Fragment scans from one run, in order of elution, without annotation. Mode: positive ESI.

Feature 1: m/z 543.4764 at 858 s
97.0996  6%
162.0434  4%
165.0771  4%
252.1410  4%
276.9951  4%
280.2600  5%
347.2590  4%
415.8400  5%
459.4377  4%
498.9327  4%
523.4715  5%
527.4911  8%
529.5102  8%
540.5384  11%
541.1434  6%
541.4500  9%
541.9008  5%
543.4719  100%

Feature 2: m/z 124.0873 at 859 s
123.0607  5%
123.0921  18%
123.9648  11%
124.0104  2%
124.0386  9%
124.0872  100%
124.1219  3%

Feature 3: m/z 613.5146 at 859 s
119.0865  1%
217.0908  1%
223.1284  5%
227.0429  1%
263.1566  6%
264.1676  2%
356.0490  2%
357.2771  2%
471.4143  1%
473.4210  2%
513.4312  5%
514.4376  2%
609.5103  2%
609.8869  2%
610.4858  9%
611.5014  34%
611.8809  2%
613.5143  100%

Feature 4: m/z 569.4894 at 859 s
142.9389  3%
147.1166  2%
233.1724  4%
282.3103  3%
430.9123  2%
431.4823  2%
457.4305  2%
495.5549  2%
511.3736  2%
521.5806  2%
538.3848  2%
543.3105  2%
549.5142  2%
566.4492  11%
566.6078  7%
567.4678  39%
567.9079  2%
569.4891  100%

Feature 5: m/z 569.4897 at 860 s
119.0840  3%
226.2578  4%
226.9532  5%
229.1402  3%
232.8540  2%
300.2585  3%
353.2484  3%
359.1194  3%
361.0333  2%
511.1107  3%
527.4274  2%
566.4588  14%
566.7894  3%
567.2884  4%
567.3817  4%
567.4298  15%
567.4730  38%
569.4889  100%

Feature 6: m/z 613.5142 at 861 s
181.0514  1%
223.1340  2%
239.0988  1%
263.1627  2%
299.0608  2%
346.3351  1%
473.4009  3%
531.8384  1%
568.0186  1%
610.1878  1%
610.4825  3%
610.5192  3%
610.9951  1%
611.1937  1%
611.3785  1%
611.5009  47%
611.6886  2%
613.5128  100%

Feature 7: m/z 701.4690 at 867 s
122.1057  7%
151.1490  6%
160.0479  6%
163.0004  6%
164.0057  7%
324.2066  6%
379.4220  6%
393.2853  7%
529.0730  6%
537.4915  8%
633.4804  100%
634.4869  64%
635.4927  14%
643.4312  7%
658.4653  7%
698.9030  12%
699.4576  9%
699.5472  7%

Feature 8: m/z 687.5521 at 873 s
101.0722  4%
216.9266  2%
223.1259  5%
263.1648  6%
313.1557  3%
487.4030  7%
525.3445  2%
547.3644  2%
569.5132  2%
618.5068  2%
634.4908  2%
684.5657  8%
685.1384  3%
685.2853  3%
685.4331  100%
685.5440  6%
685.5688  6%
687.5484  93%

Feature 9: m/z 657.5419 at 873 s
82.0851  3%
124.0841  3%
208.1695  3%
209.1784  3%
245.1637  3%
263.1613  2%
348.2557  2%
352.2339  4%
422.8773  2%
591.4714  10%
592.1773  3%
592.4819  4%
650.9363  3%
654.5126  4%
655.4724  6%
655.5309  56%
655.9352  3%
657.5378  100%

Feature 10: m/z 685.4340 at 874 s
99.0766  1%
190.0160  1%
244.1675  1%
263.1628  2%
459.3665  1%
480.2986  1%
511.1842  1%
587.4505  2%
613.5051  1%
617.4753  1%
617.5136  1%
647.3528  1%
682.5383  2%
682.5797  1%
682.6486  2%
683.4543  1%
683.5532  7%
685.4350  100%

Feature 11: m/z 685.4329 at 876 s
140.0685  2%
158.9672  1%
184.8975  1%
247.1390  1%
284.8174  1%
414.7478  1%
447.4004  1%
448.9067  1%
451.4753  2%
550.8740  1%
593.4227  1%
617.2941  1%
619.4000  1%
640.9645  1%
664.6294  1%
682.5514  2%
683.5524  4%
685.4333  100%

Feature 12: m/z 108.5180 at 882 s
97.0066  29%
97.9494  24%
98.0146  100%
107.0147  41%

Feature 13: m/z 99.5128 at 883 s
78.9974  7%
86.9310  2%
87.0048  15%
88.0047  40%
89.0021  4%
92.9497  3%
92.9816  2%
93.0045  3%
96.0070  5%
97.0098  100%
98.0087  19%

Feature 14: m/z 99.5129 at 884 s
74.9357  3%
78.0001  18%
78.9999  5%
87.0043  83%
87.0795  2%
88.0048  56%
90.9466  7%
92.9465  3%
96.0100  74%
96.0589  3%
97.0102  100%
97.0840  2%
98.0088  15%

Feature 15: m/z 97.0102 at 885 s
85.9679  13%
86.0062  24%
87.0061  100%
93.0757  12%
95.0133  8%
97.0107  12%

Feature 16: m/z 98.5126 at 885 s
76.9989  2%
77.9998  7%
78.9992  3%
86.0076  7%
87.0046  79%
87.0534  2%
88.0051  10%
90.9442  3%
95.0117  9%
96.0102  100%
97.0093  17%

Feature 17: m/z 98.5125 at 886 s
77.9992  14%
86.0064  10%
87.0044  100%
90.0067  4%
90.9469  4%
95.0120  10%
96.0098  97%
97.0067  3%

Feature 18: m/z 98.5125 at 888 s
77.9996  7%
86.0063  7%
87.0045  100%
90.9474  5%
95.0126  9%
96.0097  90%
97.0107  6%

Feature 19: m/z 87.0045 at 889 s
77.0021  15%
77.9937  23%
81.9417  11%
87.0043  100%

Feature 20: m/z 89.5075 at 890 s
77.9989  8%
86.0069  13%
87.0045  100%

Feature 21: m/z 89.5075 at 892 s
77.9989  5%
82.9957  2%
86.0072  13%
87.0046  100%
88.0059  3%

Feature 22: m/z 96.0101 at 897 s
77.0598  9%
78.0027  8%
86.0064  44%
87.0046  100%
90.9472  15%
90.9879  8%
94.0071  9%
96.0089  63%

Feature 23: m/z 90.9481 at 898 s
78.0007  11%
81.9372  10%
87.0049  100%
90.9462  4%

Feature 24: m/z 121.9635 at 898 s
78.9881  13%
84.9506  10%
84.9620  9%
90.9448  15%
92.8999  7%
97.9539  6%
98.0178  11%
98.9483  6%
99.9480  100%
107.0590  7%
109.9444  7%
113.9632  25%
115.9464  8%
117.0015  10%
117.9358  10%
118.9702  10%
120.0241  9%
121.9663  15%

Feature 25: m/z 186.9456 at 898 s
84.9604  56%
90.9491  31%
114.9700  42%
116.9720  42%
117.9356  25%
117.9804  100%
118.9435  72%
119.9481  23%
119.9755  36%
126.9667  34%
128.9531  27%
135.9453  39%
136.9527  35%
143.9575  25%
145.9321  33%
161.9703  44%
163.9397  78%
181.9478  100%

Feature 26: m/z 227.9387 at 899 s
83.0846  9%
103.0327  11%
114.9724  21%
117.9824  23%
118.9417  17%
124.9608  10%
128.9474  18%
136.9518  14%
142.9661  11%
143.9191  9%
144.9802  9%
145.9311  20%
145.9494  11%
163.9418  35%
181.9526  26%
186.9574  93%
187.9547  10%
204.9680  100%

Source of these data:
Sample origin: Mus musculus
Mass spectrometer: maXis
Study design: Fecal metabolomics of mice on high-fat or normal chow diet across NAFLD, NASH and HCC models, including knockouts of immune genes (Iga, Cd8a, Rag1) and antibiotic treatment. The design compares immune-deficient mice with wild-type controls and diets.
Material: feces
Time: 6 months
Strain: B6
Health: FVB NASH driven HCC, CD8ko
Antibiotics: none
Genotype: Cd8a knockout
Treatment: high-fat diet
Extract: ethanol-water (9:1)
Method: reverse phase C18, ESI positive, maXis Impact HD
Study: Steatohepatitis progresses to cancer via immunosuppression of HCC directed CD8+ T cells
